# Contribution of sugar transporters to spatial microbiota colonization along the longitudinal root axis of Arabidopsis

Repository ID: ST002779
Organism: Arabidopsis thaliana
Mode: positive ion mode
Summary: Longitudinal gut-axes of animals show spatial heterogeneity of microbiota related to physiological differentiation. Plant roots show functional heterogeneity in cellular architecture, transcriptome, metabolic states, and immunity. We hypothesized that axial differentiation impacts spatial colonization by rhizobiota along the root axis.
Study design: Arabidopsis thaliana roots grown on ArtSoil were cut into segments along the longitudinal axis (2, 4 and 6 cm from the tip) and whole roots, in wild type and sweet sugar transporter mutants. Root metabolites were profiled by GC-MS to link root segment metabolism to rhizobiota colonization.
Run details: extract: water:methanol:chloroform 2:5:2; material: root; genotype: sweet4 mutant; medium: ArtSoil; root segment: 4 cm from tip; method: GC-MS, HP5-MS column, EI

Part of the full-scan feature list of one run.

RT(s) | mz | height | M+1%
1053 | 334.1 | 1.7e3 | -
1053 | 393.1 | 3.1e3 | 35
1053 | 355.1 | 1.8e3 | -
1054 | 98.0 | 3.5e3 | -
1057 | 85.0 | 3.3e3 | -
1057 | 253.0 | 2.7e3 | -
1057 | 156.0 | 2.1e3 | -
1057 | 290.1 | 9.2e3 | 30
1057 | 319.1 | 3.7e3 | 33
1057 | 342.1 | 3.6e3 | 32
1058 | 205.0 | 3.5e3 | -
1062 | 221.0 | 3.9e3 | 24
1062 | 295.0 | 1.8e3 | -
1063 | 245.0 | 2.2e3 | 23
1064 | 319.1 | 1.9e3 | 32
1067 | 355.2 | 2.5e3 | -
1068 | 204.1 | 8.6e3 | -
1069 | 116.0 | 1.7e3 | -
1069 | 219.0 | 2.1e3 | -
1069 | 217.1 | 1.4e4 | -
1069 | 459.1 | 2.0e3 | 31
1070 | 218.1 | 4.4e3 | -
1070 | 157.0 | 2.8e3 | -
1070 | 357.1 | 5.3e3 | 34
1070 | 129.0 | 5.2e3 | -
1070 | 101.0 | 2.3e3 | -
1070 | 161.0 | 1.9e3 | -
1070 | 247.1 | 4.8e3 | -
1070 | 160.0 | 3.7e3 | -
1070 | 314.1 | 2.4e3 | -
1070 | 387.1 | 1.1e4 | 36
1070 | 331.1 | 2.2e3 | -
1070 | 203.0 | 1.7e3 | -
1071 | 471.2 | 1.9e3 | 29
1075 | 89.0 | 2.8e3 | -
1075 | 315.1 | 1.2e4 | 34
1075 | 160.1 | 1.1e4 | -
1075 | 191.0 | 7.1e3 | 20
1075 | 204.1 | 6.0e3 | -
1075 | 103.0 | 5.7e3 | -
1075 | 218.1 | 4.7e3 | -
1075 | 101.0 | 4.4e3 | -
1075 | 116.0 | 4.1e3 | -
1075 | 130.0 | 3.5e3 | -
1075 | 211.0 | 3.4e3 | -
1075 | 189.0 | 3.3e3 | -
1075 | 205.0 | 3.1e3 | -
1075 | 219.0 | 2.5e3 | 25
1075 | 105.0 | 2.5e3 | -
1075 | 143.0 | 2.1e3 | -
1075 | 135.0 | 2.1e3 | -
1075 | 232.0 | 1.8e3 | -
1075 | 217.1 | 1.7e4 | -
1075 | 247.1 | 1.7e4 | 23
1075 | 357.1 | 1.3e4 | 25
1075 | 129.0 | 1.2e4 | -
1075 | 133.0 | 8.8e3 | -
1075 | 157.0 | 7.5e3 | -
1075 | 314.1 | 6.6e3 | -
1075 | 471.2 | 5.1e3 | 40
1075 | 161.0 | 5.1e3 | -
1075 | 331.1 | 4.3e3 | -
1075 | 186.0 | 3.7e3 | -
1075 | 192.9 | 2.7e3 | -
1075 | 231.0 | 2.4e3 | -
1075 | 407.2 | 2.4e3 | 32
1075 | 203.0 | 2.2e3 | -
1075 | 158.0 | 2.1e3 | -
1075 | 225.0 | 2.0e3 | -
1075 | 341.0 | 2.0e3 | -
1075 | 244.0 | 1.9e3 | -
1075 | 376.1 | 1.9e3 | 33
1075 | 228.0 | 1.8e3 | -
1075 | 283.0 | 2.9e3 | 31
1075 | 230.1 | 2.7e3 | -
1075 | 305.1 | 1.9e3 | -
1075 | 243.0 | 1.8e3 | -
1080 | 66.9 | 1.8e3 | -
1081 | 267.1 | 2.0e3 | -
1081 | 285.2 | 3.2e3 | 23
1081 | 417.2 | 2.2e3 | 38
1081 | 245.0 | 1.9e3 | -
1081 | 205.0 | 2.3e3 | -
1082 | 305.1 | 1.7e3 | -
1083 | 247.1 | 3.2e3 | -
1083 | 299.1 | 9.9e3 | 25
1083 | 387.1 | 7.5e3 | 37
1083 | 315.1 | 3.4e3 | -
1083 | 357.1 | 2.7e3 | 29
1087 | 129.0 | 5.7e3 | -
1087 | 327.1 | 1.9e3 | -
1091 | 204.1 | 9.0e3 | -
1091 | 292.1 | 3.6e3 | -
1091 | 219.1 | 3.2e3 | 26
1091 | 305.1 | 2.6e3 | -
1091 | 375.1 | 2.1e3 | 38
1092 | 239.1 | 4.7e3 | 27
1094 | 145.0 | 4.6e3 | -
1094 | 193.0 | 3.5e3 | -
1094 | 359.0 | 2.7e3 | -
